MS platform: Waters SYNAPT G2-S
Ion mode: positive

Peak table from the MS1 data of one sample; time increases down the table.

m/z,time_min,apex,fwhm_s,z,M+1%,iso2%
233.150,13.68,1.3e3,62,-,-,-
189.112,13.68,1.2e3,33,-,-,-
483.346,13.68,1.2e3,6,-,-,-
218.138,13.68,1.2e3,11,-,-,-
733.465,13.68,1.2e3,6,-,-,-
745.549,13.68,9.7e2,10,-,-,-
500.333,13.68,8.9e2,23,-,-,-
257.246,13.70,4.2e3,5,-,-,-
854.560,13.70,3.6e3,7,1,50,-
455.308,13.70,3.6e3,31,1,31,-
449.355,13.70,2.5e3,10,-,-,-
311.124,13.70,2.2e3,19,-,-,-
202.107,13.70,2.0e3,102,-,-,-
599.081,13.70,2.0e3,41,-,-,-
847.534,13.70,2.0e3,34,-,-,-
703.538,13.70,2.0e3,12,-,-,-
575.461,13.70,1.9e3,21,-,-,-
719.527,13.70,1.9e3,6,-,-,-
402.353,13.70,1.9e3,39,-,-,-
730.546,13.70,1.8e3,6,-,-,-
703.575,13.70,1.8e3,7,-,-,-
217.119,13.70,1.5e3,83,-,-,-
820.505,13.70,1.5e3,22,-,-,-
689.527,13.70,1.4e3,51,-,-,-
563.299,13.70,1.4e3,56,-,-,-
608.379,13.70,1.3e3,7,-,-,-
633.500,13.70,1.3e3,6,-,-,-
846.533,13.70,1.3e3,13,-,-,-
507.362,13.70,1.2e3,19,-,-,-
655.461,13.70,1.2e3,13,-,-,-
481.296,13.70,1.1e3,29,-,-,-
721.476,13.70,1.1e3,7,-,-,-
483.358,13.70,1.1e3,8,-,-,-
537.358,13.70,9.7e2,6,-,-,-
425.283,13.70,9.5e2,7,-,-,-
495.437,13.70,9.2e2,10,-,-,-
791.467,13.71,5.5e3,17,1,46,-
239.236,13.71,5.2e3,4,-,-,-
828.541,13.71,3.7e3,10,1,53,-
301.072,13.71,3.1e3,11,-,-,-
327.226,13.71,3.0e3,10,-,-,-
266.170,13.71,2.8e3,6,-,-,-
577.437,13.71,2.6e3,5,-,-,-
271.261,13.71,2.5e3,4,-,-,-
109.101,13.71,2.4e3,4,-,-,-
757.549,13.71,2.4e3,16,-,-,-
599.086,13.71,2.3e3,11,-,-,-
854.547,13.71,2.2e3,11,1,84,-
311.291,13.71,2.2e3,55,-,-,-
565.331,13.71,2.1e3,19,-,-,-
639.490,13.71,2.1e3,11,-,-,-
691.506,13.71,2.0e3,14,-,-,-
676.509,13.71,1.9e3,22,-,-,-
481.328,13.71,1.9e3,12,-,-,-
449.230,13.71,1.7e3,41,-,-,-
519.362,13.71,1.6e3,15,-,-,-
487.189,13.71,1.6e3,63,-,-,-
582.254,13.71,1.5e3,57,-,-,-
707.427,13.71,1.5e3,10,-,-,-
216.123,13.71,1.5e3,65,-,-,-
794.498,13.71,1.4e3,8,-,-,-
243.133,13.71,1.4e3,32,-,-,-
717.388,13.71,1.3e3,8,-,-,-
607.351,13.71,1.2e3,23,-,-,-
594.371,13.71,1.2e3,10,-,-,-
529.347,13.71,1.0e3,10,-,-,-
429.370,13.71,9.6e2,8,-,-,-
551.298,13.71,9.4e2,7,-,-,-
200.091,13.71,9.3e2,15,-,-,-
635.356,13.71,8.8e2,9,-,-,-
523.352,13.71,8.5e2,6,-,-,-
471.283,13.71,8.4e2,10,-,-,-
451.286,13.73,4.7e3,3,-,-,-
471.215,13.73,4.6e3,105,1,22,-
661.485,13.73,3.8e3,8,-,-,-
844.516,13.73,2.4e3,10,-,-,-
691.496,13.73,2.0e3,34,-,-,-
675.522,13.73,1.7e3,38,-,-,-
665.462,13.73,1.6e3,16,-,-,-
497.315,13.73,1.6e3,10,-,-,-
523.332,13.73,1.5e3,9,-,-,-
661.411,13.73,1.4e3,8,-,-,-
833.521,13.73,1.2e3,13,-,-,-
465.304,13.73,1.2e3,12,-,-,-
703.497,13.73,1.1e3,8,-,-,-
443.250,13.73,9.2e2,10,-,-,-
342.369,13.73,8.7e2,16,-,-,-
428.279,13.75,4.3e3,53,-,-,-
481.312,13.75,3.2e3,6,-,-,-
744.484,13.75,2.5e3,17,-,-,-
441.319,13.75,2.3e3,15,-,-,-
682.515,13.75,2.1e3,73,-,-,-
708.542,13.75,1.8e3,19,-,-,-
639.481,13.75,1.7e3,19,-,-,-
677.486,13.75,1.5e3,15,-,-,-
521.285,13.75,1.3e3,8,-,-,-
679.445,13.75,1.2e3,12,-,-,-
619.140,13.75,1.2e3,7,-,-,-
779.487,13.75,9.6e2,10,-,-,-
366.204,13.77,3.4e3,116,-,-,-
